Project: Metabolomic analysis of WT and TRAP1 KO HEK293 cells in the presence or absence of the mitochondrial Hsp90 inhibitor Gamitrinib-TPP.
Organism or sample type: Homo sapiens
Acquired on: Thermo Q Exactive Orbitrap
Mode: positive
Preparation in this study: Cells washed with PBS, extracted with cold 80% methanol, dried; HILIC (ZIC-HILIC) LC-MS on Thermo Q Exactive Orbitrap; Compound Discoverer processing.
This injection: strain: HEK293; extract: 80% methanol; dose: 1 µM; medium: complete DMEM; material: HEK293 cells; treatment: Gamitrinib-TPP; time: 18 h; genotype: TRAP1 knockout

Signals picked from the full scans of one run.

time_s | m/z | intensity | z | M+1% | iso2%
1270 | 141.066 | 3.3e5 | - | - | -
1270 | 73.076 | 3.2e5 | - | - | -
1270 | 181.108 | 3.1e5 | - | - | -
1270 | 134.071 | 3.1e5 | - | - | -
1270 | 111.055 | 3.0e5 | - | - | -
1270 | 163.133 | 2.9e5 | - | - | -
1270 | 166.098 | 2.9e5 | - | - | -
1270 | 132.077 | 2.7e5 | - | - | -
1270 | 143.082 | 2.6e5 | - | - | -
1270 | 100.087 | 2.6e5 | - | - | -
1270 | 182.092 | 2.5e5 | - | - | -
1270 | 102.066 | 2.5e5 | - | - | -
1270 | 133.061 | 2.3e5 | - | - | -
1270 | 168.113 | 2.3e5 | - | - | -
1271 | 74.060 | 1.8e6 | 1 | 6 | -
1271 | 194.140 | 5.5e5 | - | - | -
1271 | 192.124 | 4.5e5 | - | - | -
1271 | 156.113 | 3.4e5 | - | - | -
1271 | 171.160 | 2.9e5 | - | - | -
1271 | 90.055 | 2.5e5 | - | - | -
1272 | 99.079 | 4.8e6 | 1 | 4 | -
1272 | 124.092 | 1.1e6 | 1 | 11 | 33
1272 | 124.083 | 8.7e5 | - | - | -
1273 | 111.079 | 1.0e6 | - | - | -
1273 | 99.075 | 6.6e5 | - | - | -
1273 | 196.119 | 5.4e5 | - | - | -
1273 | 129.122 | 5.2e5 | - | - | -
1274 | 112.087 | 3.2e6 | - | - | -
1274 | 152.082 | 4.3e5 | - | - | -
1274 | 86.079 | 4.1e5 | - | - | -
1274 | 180.124 | 3.5e5 | - | - | -
1274 | 196.156 | 2.9e5 | - | - | -
1274 | 86.084 | 2.8e5 | - | - | -
1276 | 128.071 | 3.8e5 | - | - | -
1276 | 140.002 | 3.1e5 | - | - | -
1277 | 130.050 | 1.8e6 | - | - | -
1277 | 186.034 | 1.0e6 | - | - | -
1277 | 162.034 | 4.9e5 | - | - | -
1277 | 165.051 | 4.3e5 | - | - | -
1277 | 130.159 | 3.6e5 | - | - | -
1783 | 84.081 | 6.2e5 | - | - | -
1783 | 101.096 | 3.4e5 | - | - | -
1783 | 114.073 | 3.3e5 | - | - | -
